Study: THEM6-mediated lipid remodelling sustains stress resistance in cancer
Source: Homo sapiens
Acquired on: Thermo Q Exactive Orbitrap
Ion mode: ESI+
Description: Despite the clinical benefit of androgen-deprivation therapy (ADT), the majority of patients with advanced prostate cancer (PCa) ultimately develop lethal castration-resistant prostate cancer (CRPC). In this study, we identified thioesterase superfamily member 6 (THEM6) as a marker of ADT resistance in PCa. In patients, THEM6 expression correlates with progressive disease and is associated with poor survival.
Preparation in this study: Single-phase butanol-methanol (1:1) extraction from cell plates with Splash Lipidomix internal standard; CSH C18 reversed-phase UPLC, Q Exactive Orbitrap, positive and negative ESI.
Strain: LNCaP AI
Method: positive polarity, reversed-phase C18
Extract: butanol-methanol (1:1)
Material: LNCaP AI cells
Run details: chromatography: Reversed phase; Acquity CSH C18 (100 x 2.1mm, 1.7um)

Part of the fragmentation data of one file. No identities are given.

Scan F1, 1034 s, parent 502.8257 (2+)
386.837:1.00
404.848:0.75
284.889:0.58
88.112:0.26
164.930:0.25
368.827:0.23
266.878:0.20
306.871:0.12
382.868:0.05

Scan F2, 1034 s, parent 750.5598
88.112:1.00

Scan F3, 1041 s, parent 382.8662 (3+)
284.889:1.00
164.930:0.71
266.878:0.41
262.907:0.17
142.948:0.10
244.896:0.05
364.857:0.04

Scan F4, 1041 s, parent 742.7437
528.776:1.00
546.789:0.67
510.766:0.39
541.003:0.09
472.451:0.08
426.830:0.07
135.112:0.07
658.174:0.07
418.888:0.07
64.962:0.06
68.961:0.06
55.961:0.06

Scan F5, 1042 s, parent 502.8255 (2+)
386.837:1.00
404.848:0.70
284.889:0.53
368.826:0.27
88.112:0.24
164.930:0.24
266.878:0.16
306.871:0.13
262.907:0.05

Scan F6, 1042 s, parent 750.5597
88.112:1.00

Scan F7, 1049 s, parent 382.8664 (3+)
284.889:1.00
164.930:0.62
266.878:0.42
262.907:0.19
142.948:0.08
364.855:0.06
244.896:0.05
346.845:0.04

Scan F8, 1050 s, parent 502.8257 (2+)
386.837:1.00
404.848:0.75
284.889:0.60
88.112:0.24
164.930:0.24
368.827:0.22
266.879:0.18
306.870:0.10
91.375:0.08

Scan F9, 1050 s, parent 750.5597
88.112:1.00

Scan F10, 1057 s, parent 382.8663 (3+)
284.889:1.00
164.930:0.71
266.878:0.46
262.907:0.19
244.897:0.07
142.948:0.07
364.855:0.05

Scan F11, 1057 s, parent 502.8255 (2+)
386.837:1.00
404.848:0.76
284.889:0.56
368.827:0.26
88.112:0.24
164.930:0.24
266.879:0.17
306.871:0.10

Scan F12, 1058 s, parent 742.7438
528.780:1.00
546.786:0.53
510.770:0.51
426.828:0.12
485.164:0.08
241.779:0.07
115.075:0.07
97.097:0.06

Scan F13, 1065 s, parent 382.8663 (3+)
284.889:1.00
164.930:0.66
266.878:0.48
262.907:0.18
142.948:0.08
244.896:0.07
364.855:0.05

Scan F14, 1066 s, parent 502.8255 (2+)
386.837:1.00
404.848:0.78
284.889:0.55
164.930:0.25
368.827:0.24
88.112:0.23
266.878:0.16
306.871:0.13

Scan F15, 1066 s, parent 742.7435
528.779:1.00
546.790:0.77
510.771:0.47
448.812:0.10
408.820:0.09
426.829:0.08
59.049:0.07
399.995:0.06
664.169:0.06
136.120:0.06
449.925:0.06
169.201:0.06
132.007:0.05
132.893:0.05
59.928:0.05

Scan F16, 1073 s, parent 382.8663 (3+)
284.889:1.00
164.930:0.65
266.878:0.41
262.907:0.17
142.948:0.09
364.857:0.06
244.896:0.05
346.844:0.04

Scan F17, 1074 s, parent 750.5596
88.112:1.00

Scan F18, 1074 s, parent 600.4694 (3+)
404.848:1.00
415.254:0.53
133.086:0.40
386.837:0.29
177.112:0.15
600.473:0.13
284.889:0.06

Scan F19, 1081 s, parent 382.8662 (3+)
284.889:1.00
164.930:0.65
266.878:0.40
262.907:0.17
142.948:0.08
244.897:0.07
364.855:0.05
346.844:0.04

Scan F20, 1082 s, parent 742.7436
528.778:1.00
546.787:0.70
510.768:0.43
426.830:0.16
448.812:0.06
142.948:0.05
386.836:0.05
364.053:0.04
433.044:0.04
333.024:0.04

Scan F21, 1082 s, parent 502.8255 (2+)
386.837:1.00
404.848:0.76
284.889:0.68
164.930:0.25
368.827:0.21
266.879:0.20
88.112:0.19
306.872:0.10
382.864:0.05

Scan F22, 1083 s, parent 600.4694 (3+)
404.848:1.00
415.254:0.34
386.837:0.26
133.086:0.14
177.112:0.10
600.469:0.07
284.889:0.05

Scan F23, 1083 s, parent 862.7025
550.758:1.00
568.770:0.74
666.747:0.39
630.728:0.27
547.139:0.24
612.707:0.24
687.140:0.22
660.110:0.21
461.122:0.21
596.586:0.20
693.011:0.20
456.444:0.18

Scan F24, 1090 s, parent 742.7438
528.778:1.00
546.789:0.77
510.765:0.61
426.830:0.21
142.949:0.20
408.820:0.10
448.810:0.08
716.768:0.07
492.752:0.06
284.888:0.06
119.092:0.06
684.343:0.05
390.131:0.05
506.795:0.05
359.352:0.05
128.837:0.04
81.109:0.04
75.889:0.04

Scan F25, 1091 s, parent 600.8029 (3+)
404.848:1.00
386.837:0.30
415.252:0.11
284.889:0.09
133.086:0.07
164.930:0.05

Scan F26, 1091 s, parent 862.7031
568.768:1.00
550.761:0.59
648.730:0.41
834.280:0.22
308.315:0.21
536.693:0.21
801.682:0.20
689.807:0.20
560.413:0.20
103.882:0.18

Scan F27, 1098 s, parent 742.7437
528.778:1.00
546.791:0.57
510.769:0.41
142.948:0.21
430.797:0.06
448.808:0.06
426.827:0.05
488.909:0.05
172.925:0.04
163.202:0.04

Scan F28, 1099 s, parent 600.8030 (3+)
404.848:1.00
386.838:0.28
415.253:0.15
284.890:0.09
133.086:0.04
177.113:0.04

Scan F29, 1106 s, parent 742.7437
528.776:1.00
546.787:0.57
510.765:0.41
142.948:0.12
426.831:0.09
408.820:0.08
262.239:0.07
720.852:0.06
184.115:0.05

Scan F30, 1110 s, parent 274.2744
274.274:1.00
106.087:0.01
190.094:0.01
136.983:0.01
59.946:0.01

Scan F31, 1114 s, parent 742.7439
528.779:1.00
546.787:0.79
510.765:0.33
515.909:0.09
212.248:0.09
150.105:0.08
85.892:0.08
116.069:0.07

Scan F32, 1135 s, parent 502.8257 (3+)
404.848:1.00
386.837:0.94
284.889:0.55
368.828:0.33
164.930:0.30
266.879:0.21
596.148:0.05
264.268:0.05
306.871:0.04

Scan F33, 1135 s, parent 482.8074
384.829:1.00
366.820:0.29

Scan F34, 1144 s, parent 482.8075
384.829:1.00
366.819:0.24

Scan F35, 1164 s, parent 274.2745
274.274:1.00
206.850:0.01
55.103:0.01
97.171:0.01
154.597:0.01
62.263:0.01
